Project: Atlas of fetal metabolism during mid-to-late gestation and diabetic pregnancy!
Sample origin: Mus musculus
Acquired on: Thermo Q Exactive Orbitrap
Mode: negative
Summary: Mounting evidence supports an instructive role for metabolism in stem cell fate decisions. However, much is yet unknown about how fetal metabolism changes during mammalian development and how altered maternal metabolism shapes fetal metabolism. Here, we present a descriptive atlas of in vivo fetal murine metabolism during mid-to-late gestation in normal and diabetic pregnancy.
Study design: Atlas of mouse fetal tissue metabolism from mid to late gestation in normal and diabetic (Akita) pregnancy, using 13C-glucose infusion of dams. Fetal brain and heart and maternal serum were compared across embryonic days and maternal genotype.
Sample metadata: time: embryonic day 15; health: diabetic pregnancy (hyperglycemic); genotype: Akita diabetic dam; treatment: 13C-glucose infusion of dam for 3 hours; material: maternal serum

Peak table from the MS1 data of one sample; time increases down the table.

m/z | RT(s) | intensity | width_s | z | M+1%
659.065 | 577 | 2.7e5 | 29 | - | -
486.058 | 577 | 2.1e5 | 23 | - | -
957.145 | 577 | 2.0e5 | 19 | 1 | 62
164.065 | 577 | 2.0e5 | 32 | - | -
941.169 | 577 | 1.7e5 | 19 | 1 | 84
246.990 | 577 | 1.5e5 | 22 | - | -
71.455 | 577 | 1.1e5 | 19 | - | -
156.030 | 577 | 1.1e5 | 22 | - | -
82.257 | 577 | 1.1e5 | 32 | - | -
183.028 | 577 | 1.0e5 | 51 | - | -
110.007 | 577 | 9.8e4 | 29 | - | -
169.975 | 577 | 9.1e4 | 25 | - | -
168.005 | 577 | 7.4e4 | 16 | - | -
228.022 | 577 | 6.7e4 | 29 | - | -
90.970 | 577 | 5.5e4 | 38 | - | -
313.066 | 580 | 4.5e5 | 35 | - | -
352.996 | 580 | 3.4e5 | 35 | - | -
352.013 | 580 | 3.1e5 | 25 | - | -
742.022 | 580 | 3.0e5 | 19 | 1 | 28
351.013 | 580 | 3.0e5 | 35 | - | -
328.963 | 580 | 2.7e5 | 44 | - | -
328.875 | 580 | 2.0e5 | 44 | - | -
354.992 | 580 | 1.8e5 | 22 | - | -
312.977 | 580 | 1.8e5 | 22 | - | -
165.008 | 580 | 1.8e5 | 19 | - | -
164.508 | 580 | 1.6e5 | 19 | - | -
649.058 | 580 | 1.6e5 | 16 | - | -
175.002 | 580 | 1.2e5 | 19 | - | -
268.054 | 580 | 1.1e5 | 22 | - | -
757.999 | 580 | 1.1e5 | 19 | - | -
127.050 | 580 | 4.6e4 | 38 | - | -
187.981 | 583 | 4.7e5 | 22 | - | -
627.087 | 583 | 4.7e5 | 19 | 1 | 30
156.041 | 583 | 3.9e5 | 16 | 2 | 19
348.000 | 583 | 3.7e5 | 22 | - | -
231.061 | 583 | 3.1e5 | 16 | - | -
344.004 | 583 | 2.9e5 | 22 | - | -
313.089 | 583 | 2.6e5 | 25 | - | -
158.044 | 583 | 2.5e5 | 19 | - | -
124.043 | 583 | 2.1e5 | 12 | - | -
703.117 | 583 | 1.9e5 | 28 | - | -
212.981 | 583 | 1.9e5 | 19 | - | -
248.017 | 583 | 1.9e5 | 16 | - | -
173.495 | 583 | 1.8e5 | 16 | - | -
102.018 | 583 | 1.8e5 | 16 | - | -
100.039 | 583 | 1.7e5 | 22 | - | -
157.060 | 583 | 1.7e5 | 19 | - | -
313.130 | 583 | 1.6e5 | 25 | - | -
145.061 | 583 | 1.5e5 | 16 | - | -
182.969 | 583 | 1.2e5 | 74 | - | -
313.010 | 583 | 1.2e5 | 25 | - | -
123.055 | 583 | 1.2e5 | 12 | - | -
123.540 | 583 | 1.1e5 | 12 | - | -
247.517 | 583 | 1.1e5 | 19 | - | -
259.021 | 583 | 1.1e5 | 25 | - | -
256.054 | 583 | 9.8e4 | 25 | - | -
171.076 | 583 | 9.5e4 | 16 | - | -
171.498 | 583 | 9.2e4 | 16 | - | -
719.094 | 583 | 8.9e4 | 28 | - | -
175.502 | 583 | 8.8e4 | 19 | - | -
212.064 | 583 | 8.3e4 | 16 | - | -
217.082 | 583 | 7.8e4 | 19 | - | -
233.153 | 583 | 7.7e4 | 239 | - | -
75.442 | 583 | 6.4e4 | 22 | - | -
101.047 | 586 | 4.4e5 | 19 | - | -
155.970 | 586 | 3.6e5 | 22 | - | -
173.091 | 586 | 3.5e5 | 19 | - | -
88.038 | 586 | 3.3e5 | 19 | - | -
116.034 | 586 | 3.1e5 | 19 | - | -
201.086 | 586 | 3.0e5 | 19 | - | -
426.971 | 586 | 2.8e5 | 19 | - | -
84.007 | 586 | 2.6e5 | 548 | - | -
132.028 | 586 | 2.5e5 | 19 | - | -
86.023 | 586 | 2.5e5 | 19 | - | -
277.067 | 586 | 2.3e5 | 16 | - | -
173.055 | 586 | 1.8e5 | 19 | - | -
223.485 | 586 | 1.8e5 | 19 | - | -
215.066 | 586 | 1.8e5 | 22 | - | -
159.112 | 586 | 1.7e5 | 19 | - | -
203.102 | 586 | 1.6e5 | 19 | - | -
123.027 | 586 | 1.5e5 | 16 | - | -
157.096 | 586 | 1.5e5 | 19 | - | -
123.005 | 586 | 1.5e5 | 12 | - | -
356.991 | 586 | 1.4e5 | 25 | - | -
185.055 | 586 | 1.3e5 | 16 | - | -
129.065 | 586 | 1.2e5 | 16 | - | -
141.065 | 586 | 1.2e5 | 16 | - | -
73.021 | 586 | 1.2e5 | 19 | - | -
247.055 | 586 | 1.1e5 | 16 | - | -
175.993 | 586 | 1.0e5 | 22 | - | -
156.009 | 586 | 9.4e4 | 16 | - | -
233.076 | 586 | 9.0e4 | 16 | - | -
669.060 | 586 | 8.8e4 | 12 | - | -
87.030 | 586 | 7.8e4 | 19 | - | -
159.076 | 586 | 7.1e4 | 16 | - | -
185.998 | 586 | 6.3e4 | 22 | - | -
145.019 | 590 | 4.8e5 | 19 | - | -
291.207 | 590 | 4.2e5 | 19 | - | -
497.042 | 590 | 4.2e5 | 25 | - | -
91.242 | 590 | 2.0e5 | 22 | - | -
243.506 | 590 | 1.9e5 | 25 | - | -
495.039 | 590 | 1.9e5 | 22 | - | -
722.059 | 590 | 1.8e5 | 19 | - | -
496.041 | 590 | 1.7e5 | 25 | - | -
123.057 | 590 | 1.3e5 | 16 | - | -
291.162 | 590 | 1.2e5 | 16 | - | -
199.968 | 590 | 1.1e5 | 25 | - | -
182.898 | 590 | 1.0e5 | 48 | - | -
184.987 | 590 | 4.2e4 | 95 | - | -
477.074 | 593 | 1.9e5 | 19 | - | -
118.997 | 593 | 1.3e5 | 19 | - | -
182.991 | 593 | 1.0e5 | 26 | - | -
205.034 | 593 | 9.5e4 | 13 | - | -
210.032 | 593 | 8.0e4 | 29 | - | -
184.984 | 596 | 1.3e5 | 26 | - | -
274.140 | 596 | 1.3e5 | 16 | - | -
391.007 | 599 | 9.2e4 | 13 | - | -
168.980 | 599 | 9.0e4 | 19 | - | -
182.970 | 599 | 8.1e4 | 81 | - | -
171.101 | 599 | 4.1e4 | 390 | - | -
239.058 | 599 | 4.1e4 | 397 | - | -
149.007 | 599 | 3.2e4 | 19 | - | -
431.014 | 603 | 2.1e5 | 13 | - | -
201.134 | 603 | 1.6e5 | 19 | - | -
449.025 | 603 | 1.3e5 | 13 | - | -
818.030 | 603 | 5.1e4 | 13 | - | -
103.997 | 603 | 4.8e4 | 53 | - | -
661.093 | 603 | 4.3e4 | 10 | - | -
182.928 | 603 | 3.9e4 | 57 | - | -
89.041 | 603 | 2.6e4 | 384 | - | -
140.070 | 603 | 2.3e4 | 250 | - | -
182.949 | 603 | 2.1e4 | 40 | - | -
135.019 | 603 | 1.4e4 | 16 | - | -
110.023 | 603 | 1.3e4 | 373 | - | -
165.039 | 606 | 2.4e5 | 23 | - | -
411.040 | 606 | 1.6e5 | 13 | - | -
525.940 | 606 | 1.3e5 | 16 | - | -
182.955 | 606 | 9.5e4 | 173 | - | -
467.955 | 606 | 7.7e4 | 19 | - | -
313.003 | 606 | 7.6e4 | 19 | - | -
190.034 | 606 | 7.5e4 | 16 | - | -
146.044 | 606 | 7.2e4 | 16 | - | -
433.010 | 606 | 7.0e4 | 16 | - | -
390.979 | 606 | 4.0e4 | 16 | - | -
195.050 | 606 | 3.5e4 | 23 | - | -
230.985 | 606 | 1.6e4 | 34 | - | -
99.007 | 606 | 1.5e4 | 77 | - | -
194.945 | 609 | 3.5e5 | 16 | - | -
307.150 | 609 | 2.5e5 | 26 | 1 | 23
236.022 | 609 | 1.4e5 | 16 | - | -
254.912 | 609 | 1.0e5 | 16 | - | -
176.934 | 609 | 9.7e4 | 16 | - | -
259.012 | 609 | 5.5e4 | 19 | - | -
547.922 | 609 | 4.7e4 | 13 | - | -
170.995 | 609 | 4.6e4 | 36 | - | -
448.987 | 609 | 4.3e4 | 13 | - | -
623.916 | 609 | 3.8e4 | 13 | - | -
292.922 | 609 | 3.7e4 | 16 | - | -
282.006 | 609 | 3.6e4 | 19 | - | -
405.126 | 609 | 2.9e4 | 13 | - | -
530.984 | 609 | 2.9e4 | 13 | - | -
368.007 | 609 | 2.6e4 | 37 | - | -
509.001 | 609 | 2.4e4 | 23 | - | -
375.025 | 609 | 2.0e4 | 13 | - | -
184.968 | 609 | 1.9e4 | 27 | - | -
179.018 | 609 | 1.3e4 | 13 | - | -
96.958 | 612 | 4.5e5 | 10 | - | -
100.984 | 612 | 2.9e5 | 70 | - | -
369.004 | 612 | 2.7e5 | 44 | - | -
174.945 | 612 | 2.1e5 | 16 | - | -
216.927 | 612 | 1.5e5 | 16 | - | -
307.077 | 612 | 1.4e5 | 20 | - | -
118.950 | 612 | 1.3e5 | 16 | - | -
611.141 | 612 | 1.1e5 | 17 | 1 | 33
308.056 | 612 | 8.4e4 | 16 | - | -
158.942 | 612 | 8.1e4 | 13 | - | -
172.956 | 612 | 7.2e4 | 23 | - | -
136.960 | 612 | 6.3e4 | 16 | - | -
122.966 | 612 | 6.3e4 | 20 | - | -
184.966 | 612 | 5.2e4 | 51 | - | -
314.904 | 612 | 5.0e4 | 13 | - | -
224.914 | 612 | 3.8e4 | 13 | - | -
238.909 | 612 | 3.7e4 | 13 | - | -
180.951 | 612 | 3.5e4 | 16 | - | -
313.170 | 612 | 3.2e4 | 23 | - | -
254.992 | 612 | 3.1e4 | 17 | - | -
367.008 | 612 | 3.1e4 | 37 | - | -
206.045 | 612 | 3.0e4 | 17 | - | -
198.953 | 612 | 2.9e4 | 20 | - | -
286.012 | 612 | 2.5e4 | 13 | - | -
188.938 | 612 | 2.5e4 | 13 | - | -
250.036 | 612 | 2.4e4 | 13 | - | -
220.898 | 612 | 2.1e4 | 13 | - | -
166.956 | 612 | 2.0e4 | 13 | - | -
94.968 | 612 | 1.8e4 | 27 | - | -
184.965 | 612 | 1.5e4 | 27 | - | -
160.948 | 612 | 1.4e4 | 40 | - | -
351.055 | 615 | 4.3e5 | 13 | 1 | 17
186.963 | 615 | 1.1e5 | 13 | - | -
175.023 | 615 | 1.0e5 | 24 | - | -
210.971 | 615 | 4.5e4 | 13 | - | -
257.990 | 615 | 4.3e4 | 20 | - | -
261.001 | 615 | 4.1e4 | 20 | - | -
288.948 | 615 | 3.8e4 | 13 | - | -
204.997 | 615 | 2.7e4 | 27 | - | -
200.985 | 615 | 2.1e4 | 20 | - | -
119.033 | 615 | 2.0e4 | 373 | - | -
172.969 | 615 | 1.3e4 | 13 | - | -
94.976 | 615 | 1.2e4 | 13 | - | -
194.934 | 619 | 3.9e5 | 20 | - | -
216.917 | 619 | 2.0e5 | 14 | - | -
270.924 | 619 | 1.0e5 | 14 | - | -
182.954 | 619 | 8.9e4 | 63 | - | -
336.867 | 619 | 7.4e4 | 24 | - | -
158.933 | 619 | 7.4e4 | 14 | - | -
365.118 | 619 | 7.1e4 | 17 | - | -
314.895 | 619 | 5.9e4 | 17 | - | -
272.913 | 619 | 5.8e4 | 14 | - | -
166.974 | 619 | 5.6e4 | 17 | - | -
238.900 | 619 | 5.0e4 | 20 | - | -
255.023 | 619 | 4.5e4 | 23 | - | -
306.996 | 619 | 3.5e4 | 14 | - | -
296.920 | 619 | 2.6e4 | 21 | - | -
374.897 | 619 | 2.3e4 | 21 | - | -
405.116 | 619 | 1.7e4 | 17 | - | -
174.907 | 619 | 1.5e4 | 21 | - | -
114.950 | 619 | 1.2e4 | 24 | - | -
142.086 | 619 | 1.2e4 | 17 | - | -
264.941 | 622 | 6.6e4 | 14 | - | -
96.947 | 622 | 6.4e4 | 21 | - | -
194.889 | 622 | 6.0e4 | 18 | - | -
96.971 | 622 | 5.6e4 | 21 | - | -
411.018 | 622 | 5.4e4 | 24 | - | -
525.930 | 622 | 4.7e4 | 21 | - | -
426.995 | 622 | 4.3e4 | 24 | - | -
134.914 | 622 | 4.0e4 | 24 | - | -
182.930 | 622 | 3.6e4 | 24 | - | -
370.006 | 622 | 3.4e4 | 40 | - | -
218.943 | 622 | 3.3e4 | 21 | - | -
524.962 | 622 | 2.9e4 | 14 | - | -
469.201 | 622 | 2.8e4 | 27 | - | -
294.885 | 622 | 2.5e4 | 21 | - | -
358.954 | 622 | 2.4e4 | 24 | - | -
180.941 | 622 | 1.9e4 | 21 | - | -
122.023 | 622 | 1.5e4 | 373 | - | -
195.925 | 626 | 4.1e5 | 18 | - | -
174.936 | 626 | 4.0e5 | 21 | - | -
96.933 | 626 | 2.5e5 | 21 | - | -
96.948 | 626 | 2.4e5 | 14 | - | -
138.969 | 626 | 2.1e5 | 14 | - | -
176.915 | 626 | 1.7e5 | 18 | - | -
254.893 | 626 | 1.7e5 | 18 | - | -
216.980 | 626 | 1.2e5 | 21 | - | -
254.902 | 626 | 1.2e5 | 24 | - | -
503.980 | 626 | 1.1e5 | 14 | - | -
96.952 | 626 | 9.5e4 | 14 | - | -
96.965 | 626 | 9.3e4 | 10 | - | -
352.831 | 626 | 7.4e4 | 21 | - | -
79.955 | 626 | 6.6e4 | 24 | - | -
252.913 | 626 | 5.4e4 | 17 | - | -
338.853 | 626 | 4.9e4 | 21 | - | -
96.953 | 626 | 4.7e4 | 18 | - | -
198.926 | 626 | 4.3e4 | 18 | - | -
412.852 | 626 | 3.9e4 | 21 | - | -
414.837 | 626 | 3.3e4 | 14 | - | -
314.863 | 626 | 3.1e4 | 14 | - | -
182.943 | 626 | 3.0e4 | 30 | - | -
352.869 | 626 | 2.9e4 | 14 | - | -
315.874 | 626 | 2.9e4 | 14 | - | -
186.112 | 626 | 2.8e4 | 53 | - | -
374.851 | 626 | 2.6e4 | 18 | - | -
175.936 | 626 | 2.4e4 | 17 | - | -
91.029 | 626 | 2.4e4 | 116 | - | -
196.952 | 626 | 2.4e4 | 14 | - | -
721.867 | 626 | 2.1e4 | 18 | - | -
249.149 | 626 | 2.0e4 | 30 | - | -
131.070 | 626 | 1.9e4 | 377 | - | -
334.868 | 626 | 1.4e4 | 21 | - | -
336.857 | 629 | 4.3e5 | 21 | - | -
434.823 | 629 | 2.3e5 | 14 | - | -
194.917 | 629 | 2.2e5 | 18 | - | -
97.958 | 629 | 1.9e5 | 18 | - | -
292.894 | 629 | 1.9e5 | 14 | - | -
218.904 | 629 | 1.9e5 | 21 | - | -
194.898 | 629 | 1.8e5 | 14 | - | -
412.841 | 629 | 1.7e5 | 14 | - | -
232.882 | 629 | 1.6e5 | 21 | - | -
316.871 | 629 | 1.6e5 | 18 | - | -
194.997 | 629 | 1.5e5 | 14 | - | -
406.013 | 629 | 1.4e5 | 21 | - | -
330.849 | 629 | 1.2e5 | 18 | - | -
456.805 | 629 | 1.0e5 | 17 | - | -
183.997 | 629 | 9.4e4 | 24 | - | -
466.970 | 629 | 6.8e4 | 21 | - | -
450.797 | 629 | 6.5e4 | 14 | - | -
198.918 | 629 | 5.8e4 | 18 | - | -
236.882 | 629 | 4.4e4 | 14 | - | -
428.815 | 629 | 4.3e4 | 14 | - | -
436.819 | 629 | 4.2e4 | 14 | - | -
623.929 | 629 | 3.8e4 | 14 | - | -
525.960 | 629 | 3.6e4 | 14 | - | -
182.973 | 629 | 3.5e4 | 361 | - | -
94.991 | 629 | 3.4e4 | 44 | - | -
374.841 | 629 | 3.2e4 | 14 | - | -
217.907 | 629 | 3.2e4 | 18 | - | -
102.037 | 629 | 3.0e4 | 387 | - | -
136.951 | 629 | 2.7e4 | 24 | - | -
256.889 | 629 | 2.6e4 | 14 | - | -
316.880 | 629 | 2.6e4 | 14 | - | -
238.107 | 629 | 2.5e4 | 384 | - | -
472.818 | 629 | 2.4e4 | 14 | - | -
408.007 | 629 | 2.4e4 | 34 | - | -
472.778 | 629 | 2.3e4 | 14 | - | -
332.845 | 629 | 2.3e4 | 14 | - | -
117.054 | 629 | 2.2e4 | 384 | - | -
586.919 | 629 | 1.7e4 | 14 | - | -
196.893 | 629 | 1.5e4 | 31 | - | -
118.940 | 633 | 3.6e5 | 24 | - | -
96.949 | 633 | 2.0e5 | 17 | - | -
96.962 | 633 | 1.1e5 | 18 | - | -
182.991 | 633 | 9.8e4 | 21 | - | -
96.932 | 633 | 7.5e4 | 10 | - | -
238.890 | 633 | 7.3e4 | 24 | - | -
172.984 | 633 | 7.2e4 | 17 | - | -
194.851 | 633 | 6.1e4 | 10 | - | -
173.068 | 633 | 5.2e4 | 17 | - | -
170.117 | 633 | 4.7e4 | 393 | - | -
96.963 | 633 | 4.3e4 | 18 | - | -
218.912 | 633 | 3.6e4 | 21 | - | -
488.952 | 633 | 2.7e4 | 21 | - | -
129.034 | 633 | 2.6e4 | 31 | - | -
120.936 | 633 | 2.1e4 | 18 | - | -
129.057 | 633 | 2.0e4 | 20 | - | -
371.000 | 633 | 1.7e4 | 31 | - | -
358.866 | 633 | 1.6e4 | 18 | - | -
228.203 | 633 | 1.5e4 | 37 | - | -
173.080 | 633 | 1.2e4 | 37 | - | -
310.042 | 633 | 1.2e4 | 21 | - | -
258.990 | 636 | 3.7e5 | 24 | 1 | 12
194.935 | 636 | 2.1e5 | 17 | - | -
308.047 | 636 | 1.4e5 | 28 | - | -
176.018 | 636 | 1.2e5 | 20 | - | -
427.994 | 636 | 3.3e4 | 31 | - | -
394.965 | 636 | 3.1e4 | 14 | - | -
113.012 | 636 | 2.5e4 | 23 | - | -
246.960 | 636 | 2.0e4 | 37 | - | -
183.000 | 636 | 1.5e4 | 17 | - | -
152.070 | 636 | 1.2e4 | 27 | - | -
85.028 | 640 | 3.2e5 | 27 | 1 | 9
87.007 | 640 | 3.1e5 | 10 | - | -
332.949 | 640 | 6.3e4 | 16 | - | -
172.949 | 640 | 5.0e4 | 14 | - | -
154.086 | 640 | 2.9e4 | 380 | - | -
112.984 | 640 | 2.7e4 | 390 | - | -
157.049 | 640 | 2.6e4 | 380 | - | -
128.070 | 640 | 2.2e4 | 37 | - | -
158.125 | 640 | 2.1e4 | 380 | - | -
372.969 | 643 | 2.3e5 | 20 | - | -
190.944 | 643 | 9.8e4 | 20 | - | -
192.012 | 643 | 9.5e4 | 20 | - | -
371.973 | 643 | 7.0e4 | 20 | - | -
95.004 | 643 | 5.9e4 | 16 | - | -
374.957 | 643 | 4.4e4 | 20 | - | -
502.977 | 643 | 3.1e4 | 13 | - | -
213.077 | 643 | 2.6e4 | 170 | - | -
185.080 | 643 | 2.5e4 | 64 | - | -
521.054 | 643 | 2.5e4 | 20 | - | -
111.020 | 643 | 2.4e4 | 20 | - | -
110.976 | 643 | 2.3e4 | 13 | - | -
94.969 | 643 | 2.1e4 | 88 | - | -
179.033 | 643 | 1.4e4 | 30 | - | -
144.109 | 643 | 1.3e4 | 143 | - | -
421.001 | 646 | 2.3e5 | 17 | 1 | 31
619.035 | 646 | 2.1e5 | 17 | 1 | 46
503.004 | 646 | 1.8e5 | 17 | 1 | 24
217.014 | 646 | 1.6e5 | 17 | - | -
293.996 | 646 | 1.4e5 | 20 | - | -
147.028 | 646 | 1.2e5 | 20 | - | -
182.936 | 646 | 1.2e5 | 44 | - | -
192.029 | 646 | 1.1e5 | 16 | - | -
402.105 | 646 | 9.7e4 | 20 | 1 | 19
406.990 | 646 | 9.5e4 | 13 | 1 | 31
505.077 | 646 | 7.6e4 | 17 | - | -
597.039 | 646 | 7.3e4 | 13 | - | -
407.003 | 646 | 7.1e4 | 17 | - | -
425.001 | 646 | 6.9e4 | 17 | - | -
330.951 | 646 | 6.7e4 | 17 | - | -
250.985 | 646 | 6.5e4 | 20 | - | -
635.008 | 646 | 5.7e4 | 13 | 1 | 28
84.020 | 646 | 5.1e4 | 13 | - | -
154.997 | 646 | 4.5e4 | 20 | - | -
114.017 | 646 | 4.3e4 | 16 | - | -
130.997 | 646 | 4.1e4 | 17 | - | -
216.019 | 646 | 4.0e4 | 17 | - | -
128.010 | 646 | 3.8e4 | 16 | - | -
619.989 | 646 | 3.2e4 | 20 | - | -
509.000 | 646 | 3.2e4 | 20 | - | -
288.995 | 646 | 3.1e4 | 20 | - | -
183.101 | 646 | 1.9e4 | 70 | - | -
112.039 | 646 | 1.9e4 | 183 | - | -
